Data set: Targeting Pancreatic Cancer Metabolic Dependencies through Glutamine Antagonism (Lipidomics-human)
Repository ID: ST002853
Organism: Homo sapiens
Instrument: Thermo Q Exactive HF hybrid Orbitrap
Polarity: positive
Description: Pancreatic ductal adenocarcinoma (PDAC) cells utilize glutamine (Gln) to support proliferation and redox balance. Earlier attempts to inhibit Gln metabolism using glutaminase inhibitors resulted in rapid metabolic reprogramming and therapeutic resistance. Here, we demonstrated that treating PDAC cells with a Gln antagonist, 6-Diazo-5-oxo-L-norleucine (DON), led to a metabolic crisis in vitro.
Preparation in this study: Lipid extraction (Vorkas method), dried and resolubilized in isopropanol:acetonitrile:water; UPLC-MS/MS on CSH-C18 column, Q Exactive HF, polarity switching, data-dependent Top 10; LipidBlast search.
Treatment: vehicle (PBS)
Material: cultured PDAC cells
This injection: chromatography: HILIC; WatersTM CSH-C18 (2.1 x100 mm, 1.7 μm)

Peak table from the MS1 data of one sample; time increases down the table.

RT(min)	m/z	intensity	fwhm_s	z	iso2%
24.76	187.945	6.0e4	29	-	-
24.76	130.142	3.7e4	44	-	-
24.76	121.520	3.6e4	8	-	-
24.76	77.736	3.0e4	15	-	-
24.76	77.781	2.6e4	15	-	-
24.76	569.797	2.5e4	23	-	-
24.76	184.920	2.3e4	20	-	-
24.76	622.779	2.0e4	13	-	-
24.76	853.793	2.0e4	20	-	-
24.78	180.964	1.2e5	30	-	-
24.78	77.767	1.2e5	7	-	-
24.78	121.471	1.0e5	5	-	-
24.78	121.494	8.8e4	5	-	-
24.78	252.915	8.4e4	26	-	-
24.78	168.907	7.6e4	19	-	-
24.78	128.606	6.6e4	13	-	-
24.78	77.733	6.1e4	18	-	-
24.78	129.302	5.9e4	13	-	-
24.78	541.818	4.8e4	16	-	-
24.78	130.966	4.1e4	29	-	-
24.78	581.836	3.9e4	26	-	-
24.78	121.449	3.9e4	18	-	-
24.78	418.846	3.6e4	24	-	-
24.78	84.964	3.1e4	12	-	-
24.78	486.159	3.0e4	8	-	-
24.78	121.973	2.9e4	33	-	-
24.78	77.722	2.9e4	19	-	-
24.78	444.851	2.5e4	21	-	-
24.78	77.801	2.2e4	25	-	-
24.80	548.864	1.6e5	14	-	-
24.80	296.051	7.7e4	34	-	-
24.80	676.810	7.6e4	17	-	-
24.80	398.872	7.5e4	19	-	-
24.80	332.900	5.1e4	19	-	-
24.80	142.967	4.9e4	18	-	-
24.80	129.274	4.2e4	23	-	-
24.80	77.757	4.1e4	19	-	-
24.80	185.127	3.7e4	54	-	-
24.80	530.815	3.6e4	17	-	-
24.80	528.855	3.6e4	10	-	-
24.80	74.086	3.5e4	42	-	-
24.80	390.855	3.5e4	17	-	-
24.80	485.807	3.4e4	19	-	-
24.80	463.833	3.3e4	25	-	-
24.80	352.899	3.2e4	14	-	-
24.80	334.849	3.1e4	22	-	-
24.80	180.939	3.0e4	40	-	-
24.80	312.907	3.0e4	10	-	-
24.80	266.880	2.9e4	30	-	-
24.80	320.904	2.9e4	16	-	-
24.80	121.528	2.9e4	16	-	-
24.80	356.855	2.6e4	19	-	-
24.80	496.819	2.5e4	25	-	-
24.80	782.774	2.4e4	23	-	-
24.80	142.948	2.2e4	19	-	-
24.83	212.936	1.7e5	17	-	-
24.83	592.801	1.7e5	14	-	-
24.83	414.849	1.7e5	21	-	-
24.83	358.879	1.5e5	21	-	-
24.83	530.828	1.4e5	15	-	-
24.83	121.473	1.4e5	14	-	-
24.83	440.828	1.3e5	20	-	-
24.83	632.845	1.3e5	14	-	-
24.83	358.891	1.3e5	16	-	-
24.83	592.827	1.3e5	16	-	-
24.83	526.882	1.3e5	16	-	-
24.83	654.828	1.2e5	14	-	-
24.83	121.517	1.1e5	9	-	-
24.83	77.745	1.0e5	9	-	-
24.83	716.827	9.6e4	15	-	-
24.83	546.792	9.3e4	23	-	-
24.83	614.809	8.8e4	15	-	-
24.83	248.931	7.9e4	14	-	-
24.83	359.239	7.8e4	51	-	-
24.83	77.734	7.5e4	13	-	-
24.83	393.863	7.5e4	17	-	-
24.83	256.058	6.9e4	34	-	-
24.83	454.841	6.6e4	18	-	-
24.83	413.859	6.2e4	13	-	-
24.83	678.769	6.2e4	13	-	-
24.83	698.765	6.0e4	18	-	-
24.83	332.852	5.8e4	23	-	-
24.83	103.956	5.7e4	546	-	-
24.83	586.784	5.6e4	18	-	-
24.83	443.837	5.5e4	8	-	-
24.83	800.810	5.3e4	17	-	-
24.83	435.854	5.1e4	13	-	-
24.83	164.920	5.1e4	28	-	-
24.83	499.827	4.8e4	21	-	-
24.83	121.539	4.7e4	14	-	-
24.83	612.837	4.6e4	17	-	-
24.83	290.884	4.4e4	19	-	-
24.83	625.787	4.4e4	18	-	-
24.83	175.119	4.4e4	58	-	-
24.83	358.917	4.4e4	13	-	-
24.83	539.845	4.3e4	14	-	-
24.83	261.130	4.0e4	33	-	-
24.83	77.773	4.0e4	11	-	-
24.83	610.864	4.0e4	9	-	-
24.83	822.792	3.6e4	21	-	-
24.83	643.837	3.3e4	21	-	-
24.83	570.807	3.2e4	17	-	-
24.83	77.756	3.1e4	23	-	-
24.83	378.879	3.1e4	18	-	-
24.83	122.970	3.0e4	37	-	-
24.83	696.819	3.0e4	10	-	-
24.83	203.171	3.0e4	31	-	-
24.83	583.809	2.8e4	11	-	-
24.83	141.139	2.8e4	30	-	-
24.83	727.818	2.8e4	15	-	-
24.83	206.943	2.7e4	28	-	-
24.83	549.801	2.6e4	34	-	-
24.83	778.829	2.4e4	11	-	-
24.83	77.790	2.0e4	18	-	-
24.85	334.864	1.5e5	22	-	-
24.85	77.768	1.2e5	11	-	-
24.85	121.474	1.1e5	7	-	-
24.85	121.494	1.0e5	10	-	-
24.85	480.820	8.5e4	21	-	-
24.85	485.986	7.6e4	18	-	-
24.85	348.877	7.5e4	19	-	-
24.85	77.780	7.5e4	16	-	-
24.85	636.792	7.4e4	14	-	-
24.85	738.810	6.8e4	12	-	-
24.85	698.792	5.8e4	15	-	-
24.85	169.980	5.0e4	17	-	-
24.85	128.608	5.0e4	9	-	-
24.85	605.791	4.5e4	25	-	-
24.85	884.792	4.4e4	18	-	-
24.85	129.301	4.3e4	17	-	-
24.85	186.912	4.2e4	12	-	-
24.85	519.837	4.0e4	17	-	-
24.85	497.855	3.8e4	15	-	-
24.85	694.846	3.7e4	17	-	-
24.85	526.830	3.7e4	18	-	-
24.85	623.827	3.6e4	14	-	-
24.85	484.894	3.4e4	25	-	-
24.85	455.864	3.3e4	11	-	-
24.85	486.165	3.3e4	9	-	-
24.85	102.975	3.2e4	15	-	-
24.85	760.791	3.2e4	21	-	-
24.85	163.133	3.2e4	102	-	-
24.85	720.773	3.1e4	18	-	-
24.85	685.828	3.1e4	24	-	-
24.85	550.836	3.0e4	19	-	-
24.85	121.506	2.9e4	24	-	-
24.85	517.864	2.8e4	17	-	-
24.85	121.429	2.8e4	20	-	-
24.85	253.923	2.5e4	15	-	-
24.85	844.774	2.5e4	11	-	-
24.85	398.823	2.5e4	8	-	-
24.87	234.854	1.2e5	19	-	-
24.87	274.993	1.2e5	19	-	-
24.87	274.829	7.7e4	19	-	-
24.87	360.877	7.6e4	14	-	-
24.87	121.450	7.1e4	12	-	-
24.87	464.843	6.9e4	17	-	-
24.87	286.927	5.7e4	21	-	-
24.87	352.875	5.2e4	25	-	-
24.87	413.872	3.9e4	20	-	-
24.87	121.505	3.7e4	15	-	-
24.87	906.774	3.4e4	16	-	-
24.87	77.756	3.4e4	15	-	-
24.87	77.772	3.4e4	23	-	-
24.87	261.120	3.1e4	33	-	-
24.87	136.021	2.5e4	15	-	-
24.87	121.427	2.4e4	23	-	-
24.87	204.913	2.4e4	25	-	-
24.87	70.066	2.3e4	18	-	-
24.87	77.761	2.3e4	23	-	-
24.87	156.077	2.0e4	50	-	-
24.89	168.986	6.8e4	13	-	-
24.89	77.746	6.4e4	4	-	-
24.89	121.538	5.9e4	15	-	-
24.89	121.451	5.5e4	21	-	-
24.89	128.634	4.9e4	15	-	-
24.89	90.526	3.8e4	26	-	-
24.89	77.723	3.5e4	13	-	-
24.89	206.914	3.5e4	29	-	-
24.89	559.854	3.1e4	15	-	-
24.89	77.747	3.0e4	23	-	-
24.89	170.950	3.0e4	9	-	-
24.89	340.770	2.7e4	19	-	-
24.89	77.775	2.7e4	16	-	-
24.89	203.276	2.6e4	21	-	-
24.89	193.095	2.4e4	29	-	-
24.89	404.886	2.3e4	13	-	-
24.89	93.471	2.1e4	11	-	-
24.89	269.896	2.1e4	25	-	-
24.89	731.750	1.9e4	14	-	-
24.91	121.515	1.2e5	6	-	-
24.91	77.768	9.3e4	7	-	-
24.91	77.744	9.0e4	5	-	-
24.91	188.941	8.4e4	29	-	-
24.91	77.778	6.7e4	5	-	-
24.91	485.980	6.4e4	16	-	-
24.91	77.769	5.1e4	5	-	-
24.91	601.846	5.1e4	13	-	-
24.91	319.903	4.9e4	15	-	-
24.91	652.756	4.8e4	16	-	-
